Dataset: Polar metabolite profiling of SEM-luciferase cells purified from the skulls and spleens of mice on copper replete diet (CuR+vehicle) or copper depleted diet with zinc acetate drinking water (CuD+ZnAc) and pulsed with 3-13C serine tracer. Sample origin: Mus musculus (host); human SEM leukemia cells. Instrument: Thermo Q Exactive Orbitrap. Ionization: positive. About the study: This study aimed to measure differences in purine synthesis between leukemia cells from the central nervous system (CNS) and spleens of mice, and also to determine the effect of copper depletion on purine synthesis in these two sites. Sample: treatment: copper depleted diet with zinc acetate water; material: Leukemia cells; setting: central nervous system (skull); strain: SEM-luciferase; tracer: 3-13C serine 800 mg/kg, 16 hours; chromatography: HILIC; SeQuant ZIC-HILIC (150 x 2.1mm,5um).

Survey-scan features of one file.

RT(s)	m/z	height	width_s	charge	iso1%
585	106.111	1.7e5	25	-	-
585	370.149	1.5e5	17	-	-
586	804.048	9.0e5	8	-	-
586	663.026	8.9e5	8	-	-
586	543.976	3.3e5	10	-	-
586	297.073	2.3e5	14	-	-
586	204.132	1.6e5	17	-	-
586	131.085	1.2e5	16	-	-
586	165.018	1.2e5	16	-	-
587	210.074	2.2e5	18	-	-
587	140.070	1.4e5	52	-	-
587	129.065	1.4e5	54	-	-
588	221.074	8.6e5	15	-	-
588	402.970	3.9e5	11	-	-
588	500.937	3.4e5	10	-	-
588	146.080	3.3e5	41	-	-
588	761.005	3.1e5	6	-	-
588	161.992	2.8e5	32	-	-
588	902.028	2.5e5	7	-	-
588	708.454	2.2e5	106	-	-
588	232.077	1.9e5	26	-	-
588	688.968	1.8e5	9	-	-
588	156.149	1.8e5	206	-	-
588	681.450	1.6e5	98	-	-
588	150.127	1.6e5	111	-	-
588	211.069	1.5e5	26	-	-
588	163.132	1.4e5	12	-	-
588	228.228	1.3e5	22	-	-
588	158.117	1.3e5	8	-	-
588	203.061	1.1e5	6	-	-
589	253.098	8.2e5	128	-	-
589	422.956	4.4e5	15	-	-
589	302.987	4.2e5	11	-	-
589	358.081	3.1e5	25	-	-
589	597.966	2.5e5	36	-	-
589	513.944	2.3e5	14	-	-
589	347.058	2.2e5	41	-	-
589	403.096	2.0e5	20	-	-
589	547.949	1.9e5	16	-	-
589	247.160	1.8e5	52	-	-
589	650.434	1.7e5	21	-	-
589	543.991	1.5e5	8	-	-
589	260.069	1.5e5	20	-	-
589	156.138	1.4e5	52	-	-
589	419.091	1.4e5	24	-	-
589	413.371	1.3e5	7	-	-
589	200.127	1.2e5	25	-	-
589	112.094	1.2e5	8	-	-
590	175.071	6.4e5	25	-	-
590	606.062	4.1e5	12	1	38
590	400.954	3.4e5	16	-	-
590	466.067	2.9e5	14	-	-
590	844.407	2.4e5	21	-	-
590	134.117	2.0e5	41	-	-
590	209.152	2.0e5	182	-	-
590	402.982	2.0e5	13	-	-
590	278.089	2.0e5	12	-	-
590	449.993	1.9e5	23	-	-
590	242.061	1.4e5	46	-	-
590	245.059	1.2e5	18	-	-
590	226.068	1.2e5	9	-	-
592	185.989	5.5e5	38	-	-
592	457.900	3.4e5	16	-	-
592	263.068	2.1e5	40	-	-
592	230.061	2.0e5	46	-	-
592	105.113	1.4e5	14	-	-
592	359.932	1.4e5	9	-	-
592	96.080	1.3e5	44	-	-
592	641.966	1.1e5	7	-	-
592	112.075	1.1e5	7	-	-
592	708.222	1.1e5	12	-	-
593	235.088	1.3e6	45	-	-
593	104.110	3.7e5	40	-	-
593	357.917	3.0e5	15	-	-
593	379.917	2.7e5	13	-	-
593	251.179	1.8e5	50	-	-
593	487.031	1.4e5	7	-	-
593	353.091	1.3e5	12	-	-
593	256.221	1.1e5	36	-	-
594	203.006	6.1e5	37	-	-
594	248.081	5.3e5	15	-	-
594	502.915	2.7e5	9	-	-
594	475.066	2.0e5	10	-	-
594	491.978	1.9e5	12	-	-
594	104.111	1.8e5	24	-	-
594	409.089	1.8e5	15	-	-
594	71.939	1.7e5	68	-	-
594	353.308	1.3e5	40	-	-
594	347.028	1.1e5	7	-	-
595	118.122	3.3e5	263	-	-
595	283.957	2.6e5	20	-	-
595	617.078	2.6e5	13	-	-
595	414.862	2.0e5	13	-	-
595	255.058	1.2e5	12	-	-
595	120.044	1.1e5	10	-	-
596	300.972	3.5e5	17	-	-
596	299.958	3.4e5	17	-	-
596	424.065	2.9e5	20	-	-
596	402.034	2.7e5	14	-	-
596	221.014	2.5e5	36	-	-
596	245.188	1.5e5	40	-	-
597	290.136	2.4e5	14	-	-
597	498.045	2.1e5	12	-	-
597	254.102	1.6e5	45	-	-
598	357.039	6.6e5	13	-	-
598	319.147	3.1e5	15	-	-
598	243.020	3.0e5	13	-	-
598	305.097	2.9e5	14	-	-
598	309.029	2.4e5	39	-	-
598	411.355	1.9e5	104	-	-
598	133.079	1.7e5	30	-	-
598	261.029	1.7e5	9	-	-
598	429.363	1.5e5	43	-	-
598	257.047	1.3e5	9	-	-
598	614.450	1.3e5	20	-	-
600	264.119	2.0e5	13	-	-
600	506.224	1.6e5	36	-	-
600	533.354	1.6e5	44	-	-
600	300.027	1.5e5	24	-	-
600	283.009	1.5e5	14	-	-
600	205.002	1.2e5	8	-	-
600	244.027	1.2e5	7	-	-
601	184.065	4.5e5	23	-	-
601	156.101	1.6e5	43	-	-
601	181.060	1.4e5	43	-	-
601	269.203	1.3e5	40	-	-
602	263.080	1.2e6	36	1	14
602	276.146	3.5e5	27	-	-
602	301.005	1.7e5	14	-	-
602	116.143	1.7e5	91	-	-
602	358.351	1.3e5	16	-	-
602	512.382	1.2e5	25	-	-
602	140.010	1.1e5	8	-	-
602	465.154	1.1e5	6	-	-
602	156.080	1.1e5	21	-	-
603	224.074	5.3e5	20	-	-
603	142.947	4.9e5	29	-	-
603	285.084	3.1e5	53	-	-
603	216.083	2.1e5	20	-	-
603	386.073	2.0e5	21	-	-
603	200.031	1.9e5	10	-	-
603	217.079	1.8e5	88	-	-
603	247.082	1.4e5	67	-	-
603	174.127	1.3e5	45	-	-
603	472.100	1.3e5	29	-	-
603	196.096	1.3e5	17	-	-
603	489.332	1.3e5	15	-	-
603	272.080	1.1e5	21	-	-
604	233.145	6.8e5	13	-	-
604	184.064	4.6e5	12	-	-
604	174.039	3.0e5	37	-	-
604	244.060	1.5e5	9	-	-
604	144.101	1.5e5	16	-	-
604	667.088	1.4e5	8	-	-
604	180.065	1.3e5	63	-	-
604	141.065	1.2e5	22	-	-
604	199.143	1.2e5	13	-	-
604	304.150	1.1e5	23	-	-
605	245.051	2.5e5	14	-	-
605	227.052	2.1e5	24	-	-
605	294.072	1.4e5	12	-	-
605	189.195	1.4e5	87	-	-
607	225.067	2.0e5	16	-	-
607	389.112	1.7e5	18	-	-
607	206.064	1.4e5	35	-	-
607	370.149	1.3e5	31	-	-
607	134.026	1.2e5	8	-	-
607	368.297	1.2e5	16	-	-
608	526.397	2.9e5	101	-	-
608	752.483	1.7e5	47	-	-
608	413.371	1.7e5	75	-	-
608	305.038	1.6e5	31	-	-
608	151.096	1.5e5	44	-	-
608	165.017	1.1e5	12	-	-
609	729.072	3.9e5	12	-	-
609	277.046	2.2e5	13	-	-
609	424.341	1.2e5	28	-	-
610	347.042	3.6e5	28	-	-
610	163.132	1.2e5	94	-	-
611	602.908	3.4e5	14	-	-
611	393.083	3.2e5	24	-	-
611	307.054	3.2e5	40	-	-
611	610.035	2.5e5	14	-	-
611	167.081	1.4e5	53	-	-
611	645.950	1.3e5	10	-	-
611	120.044	1.1e5	13	-	-
612	469.020	1.2e6	13	1	14
612	504.935	1.0e6	14	1	31
612	315.068	6.0e5	16	-	-
612	499.993	4.3e5	13	-	-
612	631.115	4.0e5	12	-	-
612	482.967	3.8e5	15	-	-
612	521.959	3.0e5	14	-	-
612	893.100	2.8e5	9	-	-
612	370.115	2.7e5	20	-	-
612	262.132	2.1e5	21	-	-
612	868.109	1.8e5	14	-	-
612	322.099	1.3e5	12	-	-
613	342.087	1.1e6	32	1	15
613	545.958	5.4e5	15	-	-
613	171.004	2.4e5	12	-	-
613	119.085	1.9e5	36	-	-
613	276.062	1.1e5	8	-	-
613	386.143	1.1e5	23	-	-
615	184.027	2.0e5	14	-	-
615	73.076	1.9e5	46	-	-
615	562.985	1.6e5	10	-	-
615	200.183	1.3e5	30	-	-
616	437.067	3.0e5	39	-	-
616	131.085	1.1e5	14	-	-
616	237.011	1.1e5	8	-	-
617	388.011	3.2e5	14	-	-
617	219.002	2.4e5	14	-	-
617	595.248	1.3e5	8	-	-
617	118.090	1.2e5	15	-	-
617	127.050	1.1e5	27	-	-
618	226.068	1.3e5	32	-	-
619	205.080	4.0e5	14	-	-
619	451.141	1.3e5	14	-	-
619	200.127	1.3e5	17	-	-
620	273.029	6.1e5	15	-	-
622	313.018	1.7e5	12	-	-
622	328.096	1.1e5	18	-	-
623	303.036	5.8e5	17	-	-
623	168.157	1.8e5	164	-	-
623	119.085	1.8e5	10	-	-
623	491.060	1.2e5	13	-	-
623	162.008	1.1e5	10	-	-
624	252.987	5.2e5	13	-	-
624	184.066	3.2e5	7	-	-
624	350.055	2.9e5	39	-	-
624	428.058	2.8e5	16	-	-
624	309.035	2.7e5	12	-	-
624	156.065	2.2e5	66	-	-
624	158.080	1.5e5	101	-	-
624	200.039	1.5e5	23	-	-
624	378.084	1.5e5	21	-	-
624	554.045	1.4e5	13	-	-
624	153.065	1.4e5	10	-	-
624	393.990	1.4e5	10	-	-
624	403.096	1.3e5	20	-	-
624	142.086	1.2e5	22	-	-
624	210.110	1.1e5	16	-	-
625	181.008	3.4e5	12	-	-
625	730.030	2.9e5	10	-	-
625	89.115	2.1e5	92	-	-
625	346.108	2.0e5	15	-	-
625	267.076	1.2e5	8	-	-
625	248.071	1.1e5	9	-	-
626	708.048	1.2e6	12	-	-
626	363.075	3.4e5	62	-	-
626	231.006	2.4e5	13	-	-
626	164.127	2.2e5	61	-	-
626	610.992	2.1e5	10	-	-
626	175.147	1.4e5	103	-	-
626	306.070	1.4e5	8	-	-
626	360.123	1.2e5	13	-	-
626	267.187	1.1e5	28	-	-
627	186.015	2.8e5	12	-	-
627	333.031	2.5e5	52	-	-
627	141.065	1.4e5	52	-	-
627	324.203	1.4e5	33	-	-
627	186.148	1.4e5	40	-	-
627	150.112	1.3e5	58	-	-
628	721.473	1.2e6	183	-	-
628	419.059	1.4e5	25	-	-
628	187.180	1.3e5	25	-	-
628	126.127	1.2e5	17	-	-
628	113.034	1.1e5	14	-	-
630	567.028	1.2e6	12	1	22
630	191.065	5.5e5	15	-	-
630	709.051	2.5e5	14	-	-
630	604.983	1.3e5	8	-	-
630	473.235	1.3e5	48	-	-
630	118.090	1.1e5	12	-	-
631	428.359	4.9e5	294	-	-
631	302.232	3.0e5	342	-	-
631	759.944	2.8e5	16	-	-
631	196.060	2.1e5	81	-	-
631	156.080	1.3e5	23	-	-
631	726.894	1.3e5	9	-	-
631	484.100	1.2e5	16	-	-
632	144.157	1.6e5	184	-	-
632	224.125	1.2e5	16	-	-
632	154.086	1.1e5	13	-	-
633	734.028	2.0e5	13	-	-
633	274.964	2.0e5	21	-	-
633	442.338	1.5e5	99	-	-
633	165.070	1.5e5	13	-	-
633	347.151	1.2e5	13	-	-
634	573.966	9.5e5	16	1	32
634	649.897	3.2e5	20	1	34
634	458.281	3.2e5	68	-	-
634	507.930	3.1e5	8	-	-
634	768.936	3.1e5	16	-	-
634	808.980	2.7e5	17	-	-
634	227.063	1.6e5	23	-	-
634	404.959	1.5e5	10	-	-
634	545.924	1.5e5	18	-	-
634	925.916	1.4e5	8	-	-
634	686.952	1.1e5	10	-	-
634	424.341	1.1e5	15	-	-
635	648.987	1.3e6	16	1	18
635	545.994	6.1e5	21	-	-
635	725.892	3.6e5	16	-	-
635	871.032	3.5e5	14	-	-
635	165.050	2.8e5	29	-	-
635	214.089	2.7e5	33	-	-
635	713.004	2.1e5	20	-	-
635	444.283	1.7e5	238	-	-
635	405.015	1.6e5	13	-	-
635	296.018	1.5e5	8	-	-
635	706.974	1.3e5	7	-	-
637	97.028	6.6e5	22	-	-
637	893.002	4.4e5	12	1	55
637	97.026	3.2e5	21	-	-
637	119.085	2.3e5	37	-	-
637	768.034	2.0e5	12	-	-
637	292.972	2.0e5	22	-	-
637	569.021	1.5e5	16	-	-
637	94.045	1.3e5	10	-	-
638	386.028	7.0e5	16	-	-
638	911.977	6.5e5	12	1	33
638	270.140	5.6e5	17	-	-
638	382.059	5.0e5	28	-	-
638	426.068	3.6e5	12	-	-
638	524.996	3.0e5	16	-	-
638	124.040	2.7e5	13	-	-
638	307.021	2.1e5	23	-	-
638	665.431	1.6e5	50	-	-
638	131.085	1.6e5	14	-	-
638	634.964	1.5e5	12	-	-
638	269.203	1.4e5	28	-	-
638	654.933	1.3e5	7	-	-
638	601.917	1.3e5	9	-	-
638	133.079	1.3e5	86	-	-
638	115.050	1.3e5	111	-	-
638	442.939	1.2e5	9	-	-
638	955.927	1.2e5	8	-	-
638	708.222	1.2e5	8	-	-
639	933.947	1.0e6	10	1	43
639	746.065	5.1e5	16	1	37
639	419.013	4.9e5	16	-	-
639	449.993	4.1e5	24	-	-
639	176.037	3.0e5	17	-	-
639	956.976	2.7e5	12	1	48
639	935.004	2.3e5	12	-	-
639	771.960	2.1e5	12	-	-
639	630.918	2.0e5	16	-	-
639	633.961	1.8e5	9	-	-
639	721.966	1.4e5	8	-	-
639	524.921	1.3e5	13	-	-
639	368.297	1.3e5	25	-	-
639	246.042	1.2e5	7	-	-
640	491.003	3.9e5	27	1	35
640	243.020	3.4e5	12	-	-
640	124.040	2.2e5	31	-	-
640	567.894	2.1e5	16	-	-
640	449.978	1.6e5	6	-	-
640	219.974	1.3e5	10	-	-
640	112.075	1.2e5	52	-	-
640	547.948	1.1e5	9	-	-
641	467.976	1.3e6	15	1	23
641	134.044	1.2e6	15	-	-
641	391.024	9.3e5	16	-	-
641	705.981	5.8e5	10	-	-
641	247.088	3.5e5	28	-	-
641	159.039	3.2e5	12	-	-
641	887.306	2.7e5	15	-	-
641	870.279	2.5e5	21	1	39
641	529.905	1.9e5	14	-	-
641	505.055	1.8e5	15	-	-
641	350.058	1.7e5	22	-	-
641	567.936	1.4e5	12	-	-
641	381.063	1.3e5	16	-	-
641	88.039	1.3e5	30	-	-
641	200.127	1.2e5	23	-	-
641	199.143	1.1e5	53	-	-
642	213.096	4.1e5	27	-	-
642	195.976	3.9e5	15	-	-
642	261.029	3.8e5	15	-	-
642	538.049	3.2e5	10	-	-
642	178.950	2.7e5	16	-	-
642	485.986	2.1e5	17	-	-
642	194.084	2.1e5	45	-	-
642	707.980	1.7e5	7	-	-
642	73.076	1.6e5	23	-	-
642	114.110	1.5e5	82	-	-
642	98.984	1.3e5	35	-	-
645	205.116	1.3e6	14	1	11
645	138.068	1.9e5	69	-	-
646	137.058	2.0e5	44	-	-
646	319.147	1.7e5	16	-	-
646	419.059	1.5e5	45	-	-
647	124.058	1.5e5	76	-	-
647	766.746	1.4e5	12	-	-
648	362.102	4.9e5	15	1	21
648	199.032	3.6e5	15	-	-
648	484.100	1.7e5	32	-	-
648	110.034	1.2e5	10	-	-
